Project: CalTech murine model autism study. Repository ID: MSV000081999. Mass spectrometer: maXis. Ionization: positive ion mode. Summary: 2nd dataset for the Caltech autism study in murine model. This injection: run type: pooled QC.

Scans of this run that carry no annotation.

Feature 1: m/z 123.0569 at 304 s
(123.0569,100%), (113.9644,29%), (99.9495,4%)

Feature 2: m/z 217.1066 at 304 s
(217.1066,100%), (151.9387,16%), (153.9375,15%), (119.0886,14%), (133.9229,13%), (173.9780,10%), (174.9499,10%), (192.9877,10%), (193.9691,9%), (134.0145,8%), (151.9818,8%), (195.9458,8%), (210.9200,8%), (133.9709,8%)

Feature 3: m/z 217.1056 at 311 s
(217.1083,100%), (192.9660,17%), (132.0977,16%), (196.0327,10%), (133.9266,8%), (194.9767,8%), (171.1059,6%), (195.0958,5%)

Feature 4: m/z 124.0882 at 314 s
(124.0896,100%), (80.0517,28%), (111.0438,21%)

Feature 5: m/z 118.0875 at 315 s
(118.0878,100%), (115.0556,6%)

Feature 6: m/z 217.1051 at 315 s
(217.1077,100%), (151.9422,15%), (133.9245,10%), (174.9660,10%), (191.0569,10%), (176.9576,10%), (184.9924,8%), (148.1148,6%), (192.9891,6%)

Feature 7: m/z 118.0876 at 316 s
(118.0890,100%), (107.0210,8%), (85.9444,7%), (76.9318,6%), (94.9438,4%)

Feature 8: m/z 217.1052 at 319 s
(217.1072,100%), (214.0989,22%), (169.9531,15%), (151.9455,11%), (181.1643,9%), (200.0963,8%), (204.0559,8%), (210.9877,8%), (212.0037,7%), (173.9856,6%), (210.9177,6%), (194.9562,5%), (156.8895,5%), (202.8952,4%)

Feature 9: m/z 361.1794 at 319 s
(361.1777,100%), (75.0476,11%), (174.9073,10%), (320.3621,8%), (133.0859,7%), (348.3315,7%), (319.1291,7%), (315.9114,6%), (238.1178,6%), (308.0877,5%), (148.9982,5%), (276.8666,5%), (314.7766,5%), (353.2356,3%)

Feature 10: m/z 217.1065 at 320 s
(217.1051,100%), (174.9605,18%), (133.9311,12%), (151.9436,8%), (210.9225,8%), (192.9929,8%), (177.9984,7%), (140.9893,6%), (194.0009,5%), (117.0902,5%), (192.9105,5%)

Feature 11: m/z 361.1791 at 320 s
(361.1792,100%), (258.8499,15%), (338.0896,14%), (153.1320,13%), (333.9120,11%), (358.9821,11%), (315.9144,10%), (105.0690,10%), (294.9189,10%), (357.3434,9%), (243.8945,9%), (359.3819,9%), (143.0811,8%), (228.1674,8%)

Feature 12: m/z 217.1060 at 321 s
(115.9601,100%), (140.1460,79%), (160.9060,71%), (131.0037,55%), (206.0332,50%), (210.9250,50%), (135.9282,47%), (153.9360,45%)

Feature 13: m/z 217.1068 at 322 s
(217.1041,100%), (151.9391,18%), (174.9597,12%), (133.9287,9%), (117.0009,8%), (179.1572,8%), (158.0177,8%), (190.8761,7%), (193.9765,6%), (211.0067,6%), (164.9887,6%), (88.9552,5%), (195.0039,5%), (179.0034,4%)

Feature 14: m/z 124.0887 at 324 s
(123.0572,100%), (124.0875,68%), (124.0586,24%), (123.0865,10%)

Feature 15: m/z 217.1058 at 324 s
(217.1048,100%), (174.9593,13%), (200.0747,10%), (96.0717,9%), (158.0151,9%), (144.9871,8%), (192.9720,7%), (182.1278,6%), (135.9290,6%), (213.0082,5%), (118.9714,5%), (153.9408,5%), (199.1717,5%), (166.9557,4%)

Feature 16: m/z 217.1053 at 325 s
(217.1023,100%), (151.9420,11%), (206.0633,10%), (174.9655,9%), (194.9774,8%), (163.0275,8%), (119.0876,7%), (174.8915,7%), (181.0077,7%), (135.9299,7%), (156.8879,5%), (174.9934,4%)

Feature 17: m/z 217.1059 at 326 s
(217.1064,100%), (153.9399,11%), (171.9518,10%), (113.9647,8%), (174.9647,8%), (157.1293,8%), (206.0605,8%), (158.0810,6%), (151.9396,6%), (205.9903,6%), (174.9933,5%), (115.9617,5%), (211.8889,5%), (133.9697,5%)

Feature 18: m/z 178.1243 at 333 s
(178.1249,100%), (119.0503,26%), (118.9436,10%), (155.9749,9%), (153.9497,8%)

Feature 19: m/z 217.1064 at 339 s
(217.1058,100%), (174.9621,11%), (133.9290,10%), (194.9822,9%), (157.0283,8%), (157.0520,8%), (205.9261,8%), (177.0074,8%), (129.9948,7%), (174.9890,7%), (124.8339,7%), (211.9260,5%), (163.9757,4%), (112.9928,4%)

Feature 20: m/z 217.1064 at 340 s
(217.1047,100%), (135.9296,21%), (192.9728,14%), (174.9572,10%), (195.0212,9%), (151.9436,8%), (150.9566,6%), (159.0122,6%), (211.9825,5%), (193.9991,5%), (189.1090,4%), (197.0923,4%), (212.9924,3%), (133.9294,3%)

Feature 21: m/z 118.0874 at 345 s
(118.0867,100%), (108.9671,6%), (76.9318,5%), (85.9472,4%)

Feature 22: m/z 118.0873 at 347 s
(118.0884,100%), (100.0779,10%), (83.9291,7%)

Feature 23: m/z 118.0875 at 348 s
(118.0875,100%), (94.9452,10%), (94.0157,10%), (91.0522,7%), (108.9663,7%)

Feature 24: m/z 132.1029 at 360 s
(86.0982,100%), (132.1033,87%), (111.0218,15%), (105.0362,13%), (87.1046,10%), (113.9426,10%), (120.0143,10%), (113.9614,7%), (97.0176,7%), (109.0218,5%)

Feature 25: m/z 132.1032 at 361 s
(132.1047,100%), (86.0986,69%), (98.0213,8%), (109.0223,7%), (116.9680,6%), (113.9660,6%), (123.9612,5%), (86.0025,4%)

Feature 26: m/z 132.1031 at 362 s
(132.1045,100%), (86.0976,78%), (109.0196,10%), (111.0097,10%)

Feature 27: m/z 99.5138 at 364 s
(87.0039,100%), (79.8746,82%), (96.0117,82%), (89.0018,60%), (88.0047,44%), (97.0107,36%)

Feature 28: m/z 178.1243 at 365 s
(178.1243,100%), (119.0512,14%), (163.1995,12%), (122.0694,11%), (134.9892,10%), (104.0644,9%), (154.9401,8%), (118.9724,7%), (140.9170,6%), (159.0082,6%), (129.9603,6%), (135.9218,4%)

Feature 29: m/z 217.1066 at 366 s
(217.1052,100%), (151.9356,18%), (150.1015,16%), (178.9442,16%), (174.9574,15%), (189.0571,13%), (183.1069,11%), (153.9371,11%), (189.0908,11%), (174.9022,10%), (193.9754,9%), (155.0244,9%), (174.9809,8%), (195.9664,8%)

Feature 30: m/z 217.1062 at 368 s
(217.1071,100%), (176.9577,15%), (133.9305,12%), (135.9262,11%), (149.0107,8%), (209.9903,7%), (213.9706,6%), (168.9813,6%), (151.9418,5%), (210.9922,5%), (203.0379,5%)

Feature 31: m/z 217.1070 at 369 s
(217.1046,100%), (174.9623,21%), (151.9420,10%), (169.9537,10%), (198.1674,9%), (177.0043,9%), (195.0511,8%), (187.0032,7%), (210.9832,6%), (173.9788,6%), (115.9611,5%)

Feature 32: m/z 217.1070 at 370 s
(217.1063,100%), (153.9398,20%), (163.0872,16%), (169.9493,10%), (192.9949,10%), (133.9299,8%), (174.9583,8%), (186.9921,8%), (194.9206,8%), (158.0109,8%), (137.0852,7%), (90.9506,7%), (214.0078,6%)

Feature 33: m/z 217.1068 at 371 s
(217.1060,100%), (174.9577,30%), (133.9321,19%), (117.0682,13%), (147.0479,13%), (176.2074,13%), (151.9432,10%), (175.9118,10%), (154.0052,9%), (156.8922,9%), (212.9957,9%), (193.9578,8%), (210.9303,7%), (212.0044,4%)

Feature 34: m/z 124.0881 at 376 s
(124.0890,100%), (117.9592,15%)

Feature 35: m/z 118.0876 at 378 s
(118.0882,100%), (107.9323,8%), (94.9465,6%)

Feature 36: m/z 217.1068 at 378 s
(217.1061,100%), (153.9386,19%), (174.9618,19%), (133.9272,9%), (135.9273,8%), (158.0077,8%), (159.9425,8%), (175.0086,7%), (193.9907,7%), (195.8877,7%), (196.0240,6%)

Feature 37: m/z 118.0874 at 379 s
(118.0864,100%), (76.9357,10%), (94.9455,7%), (98.0169,6%)

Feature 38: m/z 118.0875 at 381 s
(118.0874,100%), (107.0192,4%)

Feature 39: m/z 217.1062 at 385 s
(217.1057,100%), (97.0663,10%), (192.0806,10%), (192.9083,10%), (195.0421,10%), (156.8865,9%), (194.9169,9%), (140.9889,9%), (133.9302,8%), (166.9790,8%), (170.9512,8%), (176.9511,8%), (151.9438,6%), (210.9915,6%)

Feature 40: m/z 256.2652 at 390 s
(256.2657,100%), (237.1330,14%), (150.9831,10%), (252.1688,9%), (97.0974,7%), (132.9605,6%), (233.9044,6%), (251.9543,5%), (221.1264,5%), (240.8817,5%), (194.9541,5%), (211.1104,5%)

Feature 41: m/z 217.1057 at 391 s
(217.1034,100%), (174.9588,23%), (135.9271,14%), (202.0863,12%), (176.9770,12%), (137.1026,11%), (134.9594,11%), (146.0781,8%), (195.0199,8%), (131.0052,7%), (133.9741,6%), (192.9645,6%)

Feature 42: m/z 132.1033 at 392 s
(132.1026,100%), (86.0987,66%), (98.9764,7%), (126.9760,7%), (90.9493,5%)

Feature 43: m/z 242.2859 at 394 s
(242.2872,100%), (200.9735,29%), (160.9912,16%), (195.9638,14%), (128.9415,13%), (224.0075,11%), (198.0612,9%), (202.8694,9%)

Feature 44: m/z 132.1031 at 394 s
(86.0983,100%), (132.1027,96%), (111.0254,9%), (109.1488,9%), (98.0166,8%), (98.0084,6%), (121.0191,6%), (89.0022,4%)

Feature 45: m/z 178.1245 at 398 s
(178.1244,100%), (119.0491,11%), (136.9565,10%), (136.0540,7%), (155.9351,6%), (161.0933,6%), (171.9543,6%), (155.9738,5%), (121.0697,5%)

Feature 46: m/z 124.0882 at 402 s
(124.0871,100%), (89.9411,21%), (102.9475,17%), (79.0192,15%)

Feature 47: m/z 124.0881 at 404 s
(124.0883,100%), (80.0506,11%), (113.0206,9%), (92.9470,7%)

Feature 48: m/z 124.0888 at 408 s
(124.0865,100%), (116.9706,14%), (115.9682,11%)

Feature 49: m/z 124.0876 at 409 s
(124.0885,100%), (83.0596,10%), (113.9661,9%)

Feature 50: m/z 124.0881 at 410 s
(124.0881,100%), (114.0217,12%), (79.0452,11%)

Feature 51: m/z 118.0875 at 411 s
(118.0863,100%), (97.0048,9%), (91.0349,8%), (100.1151,7%), (76.9342,5%), (103.9541,4%)

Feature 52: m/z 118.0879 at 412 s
(118.0864,100%), (76.9327,12%), (96.9435,5%)

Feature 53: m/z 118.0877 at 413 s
(118.0885,100%), (104.9406,6%)

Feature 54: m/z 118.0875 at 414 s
(118.0872,100%), (94.9447,7%), (102.0669,5%), (76.9342,4%), (112.9566,4%), (116.0568,3%)

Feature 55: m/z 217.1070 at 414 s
(217.1060,100%), (174.9737,16%), (129.0740,12%), (187.0000,10%), (172.0008,10%), (113.9632,9%), (134.9921,8%), (153.9380,7%)

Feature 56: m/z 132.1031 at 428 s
(86.0985,100%), (132.1028,94%), (109.0217,18%), (112.0207,14%), (97.0119,11%), (89.1155,11%), (113.9608,5%)

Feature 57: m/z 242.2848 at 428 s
(242.2863,100%), (129.0435,14%), (124.1121,12%), (226.1850,10%), (131.9743,10%), (195.9675,10%), (226.8960,7%), (118.9393,4%)

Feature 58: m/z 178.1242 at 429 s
(178.1226,100%), (119.0536,24%), (135.9298,24%), (91.0558,11%), (155.9828,10%), (135.9498,8%), (158.9989,5%)

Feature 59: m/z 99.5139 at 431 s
(88.0056,100%), (79.0180,26%), (92.9493,21%), (96.0113,17%), (97.0100,11%)

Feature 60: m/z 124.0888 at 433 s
(124.0888,100%), (81.0690,29%), (116.9704,10%)
